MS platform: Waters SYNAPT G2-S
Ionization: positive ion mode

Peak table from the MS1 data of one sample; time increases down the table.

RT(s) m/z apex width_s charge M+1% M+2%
242 111.085 1.7e2 8 - - -
242 91.047 1.6e2 6 - - -
242 118.020 1.3e2 7 - - -
242 272.878 1.2e2 6 - - -
242 96.965 1.1e2 5 - - -
242 149.018 2.8e2 10 - - -
242 105.027 2.8e2 6 - - -
242 110.003 2.1e2 4 - - -
243 102.007 4.4e2 5 - - -
243 102.121 1.4e2 6 - - -
243 112.046 1.4e2 6 - - -
243 134.939 4.2e2 3 - - -
244 99.962 3.2e2 8 - - -
244 199.146 1.8e2 6 - - -
244 174.145 1.7e2 8 - - -
244 183.962 1.2e2 7 - - -
244 170.093 2.0e2 6 - - -
245 131.925 3.9e2 3 - - -
245 176.981 2.3e2 14 - - -
245 163.036 2.2e2 4 - - -
245 192.936 2.1e2 11 - - -
246 192.157 3.8e2 6 - - -
246 97.985 9.3e1 5 - - -
246 170.974 6.2e2 4 - - -
246 98.979 2.2e2 14 - - -
246 114.960 2.0e2 6 - - -
246 220.934 1.5e2 11 - - -
246 158.093 1.3e2 4 - - -
246 157.998 1.1e2 5 - - -
247 178.119 1.8e2 5 - - -
247 140.997 2.7e2 6 - - -
247 115.000 2.6e2 2 - - -
247 141.930 1.2e2 4 - - -
247 93.967 1.1e2 4 - - -
248 194.114 8.6e2 13 - - -
248 170.972 6.4e2 11 - - -
248 161.008 4.6e2 6 - - -
248 111.961 2.1e2 2 - - -
248 104.004 4.2e2 3 - - -
248 135.076 1.2e2 4 - - -
249 122.053 4.0e2 5 - - -
249 96.965 1.3e2 6 - - -
249 136.925 3.6e2 7 - - -
249 131.998 2.8e2 3 - - -
249 120.005 2.4e2 5 - - -
249 232.942 1.6e2 3 - - -
249 177.956 1.3e2 7 - - -
250 288.921 1.2e2 6 - - -
251 100.951 3.2e2 7 - - -
251 177.125 1.8e2 8 - - -
251 91.047 2.2e2 6 - - -
252 281.102 1.4e2 10 - - -
252 172.147 1.4e2 6 - - -
252 272.881 1.1e2 5 - - -
252 214.917 3.5e2 9 - - -
252 100.926 2.7e2 6 - - -
252 207.979 1.2e2 7 - - -
254 131.076 3.7e2 9 - - -
254 143.954 2.0e2 9 - - -
254 176.980 9.8e1 7 - - -
255 110.002 1.8e2 8 - - -
255 220.932 9.4e1 6 - - -
256 261.130 3.1e2 16 - - -
256 284.298 3.0e2 9 - - -
256 141.979 2.7e2 12 - - -
256 162.933 1.6e2 10 - - -
256 197.124 1.5e2 6 - - -
256 111.085 1.4e2 8 - - -
256 251.017 1.4e2 3 - - -
256 158.093 1.2e2 5 - - -
256 136.915 9.3e1 3 - - -
256 149.019 3.0e2 5 - - -
256 166.955 2.8e2 4 - - -
257 127.950 1.5e2 5 - - -
257 181.104 1.5e2 6 - - -
257 92.960 1.4e2 2 - - -
258 218.107 3.3e2 3 - - -
258 78.979 2.2e2 7 - - -
258 157.998 1.5e2 7 - - -
258 140.956 2.7e2 4 - - -
258 98.964 2.7e2 7 - - -
258 199.178 2.4e2 9 - - -
258 126.981 2.2e2 17 - - -
258 293.109 1.6e2 8 - - -
258 429.252 1.1e2 3 - - -
258 130.003 1.8e2 16 - - -
258 264.899 9.7e1 2 - - -
259 127.975 4.8e2 3 - - -
259 158.090 1.8e2 3 - - -
259 96.930 9.5e1 5 - - -
259 280.873 2.0e2 9 - - -
260 184.990 4.2e2 11 - - -
260 284.295 3.1e2 4 - - -
260 232.074 2.0e2 6 - - -
260 115.001 1.5e2 6 - - -
260 138.956 1.3e2 3 - - -
260 96.966 1.4e2 5 - - -
260 115.958 1.3e2 8 - - -
261 230.888 3.4e2 11 - - -
261 199.145 2.2e2 10 - - -
261 170.092 1.7e2 4 - - -
261 214.915 5.2e2 3 - - -
261 114.958 2.2e2 8 - - -
261 144.076 2.2e2 4 - - -
261 135.075 2.1e2 3 - - -
261 229.141 1.9e2 5 - - -
261 91.048 1.5e2 5 - - -
261 110.002 1.4e2 11 - - -
262 170.974 5.5e2 19 - - -
262 183.110 3.6e2 10 - - -
262 111.962 2.7e2 6 - - -
262 142.953 1.5e2 7 - - -
262 172.092 1.4e2 3 - - -
262 163.032 1.4e2 5 - - -
263 125.981 5.7e2 6 - - -
263 142.958 2.9e2 5 - - -
263 140.960 2.6e2 5 - - -
263 120.006 1.4e2 9 - - -
264 127.974 3.6e2 4 - - -
264 191.139 4.5e2 4 - - -
264 99.962 3.3e2 6 - - -
264 166.954 2.1e2 8 - - -
264 103.949 1.7e2 11 - - -
264 112.962 1.2e2 16 - - -
265 200.143 4.5e2 11 - - -
265 136.925 3.9e2 6 - - -
265 157.998 1.9e2 3 - - -
265 235.046 1.8e2 4 - - -
265 98.979 1.3e2 5 - - -
265 214.913 5.1e2 8 - - -
265 280.874 1.6e2 5 - - -
267 118.080 4.4e2 4 - - -
267 122.054 3.7e2 4 - - -
267 105.027 3.3e2 18 - - -
267 195.118 2.8e2 4 - - -
267 172.128 2.1e2 9 - - -
267 98.964 1.9e2 11 - - -
267 96.965 1.8e2 7 - - -
267 170.092 1.6e2 5 - - -
267 168.993 1.3e2 9 - - -
267 126.966 2.1e2 7 - - -
267 225.107 1.7e2 4 - - -
267 165.085 1.6e2 6 - - -
268 152.975 2.0e2 7 - - -
268 140.956 2.0e2 4 - - -
268 101.958 1.8e2 5 - - -
268 191.938 3.8e2 8 - - -
269 176.982 2.6e2 10 - - -
269 194.952 9.9e1 8 - - -
270 214.916 7.8e2 9 - - -
270 171.145 6.5e2 10 - - -
270 195.121 2.6e2 4 - - -
270 178.118 1.7e2 4 - - -
270 177.953 1.4e2 6 - - -
270 135.075 1.3e2 6 - - -
270 139.983 6.2e2 8 - - -
270 114.085 2.3e2 8 - - -
270 98.979 1.4e2 4 - - -
270 191.108 1.1e2 4 - - -
271 200.143 4.2e2 4 - - -
271 95.967 2.8e2 8 - - -
271 179.060 2.7e2 2 - - -
271 301.074 2.5e2 6 - - -
271 207.982 2.1e2 3 - - -
271 126.981 1.8e2 8 - - -
271 89.054 1.7e2 6 - - -
272 131.926 3.5e2 4 - - -
272 183.109 3.1e2 5 - - -
272 174.145 2.3e2 10 - - -
272 158.084 2.0e2 4 - - -
272 261.128 3.4e2 6 - - -
272 235.047 1.3e2 5 - - -
272 229.103 1.3e2 3 - - -
273 139.958 2.9e2 8 - - -
273 301.079 2.6e2 11 - - -
273 158.092 2.3e2 10 - - -
273 312.331 1.9e2 4 - - -
273 92.960 2.1e2 16 - - -
273 166.955 1.8e2 14 - - -
273 131.998 1.7e2 4 - - -
273 100.926 1.4e2 15 - - -
273 288.921 1.3e2 4 - - -
274 170.973 5.7e2 2 - - -
274 144.075 2.7e2 5 - - -
274 231.120 1.7e2 13 - - -
274 195.998 1.6e2 6 - - -
274 171.973 1.4e2 5 - - -
274 141.930 1.4e2 4 - - -
274 171.096 1.3e2 13 - - -
274 125.981 6.0e2 3 - - -
274 125.100 2.3e2 8 - - -
274 215.088 2.1e2 17 - - -
274 210.108 1.5e2 3 - - -
275 199.178 3.4e2 5 - - -
275 136.926 3.1e2 11 - - -
275 134.937 2.7e2 26 - - -
275 136.072 1.6e2 4 - - -
275 152.974 1.5e2 4 - - -
275 216.097 1.1e2 6 - - -
276 122.091 2.0e2 5 - - -
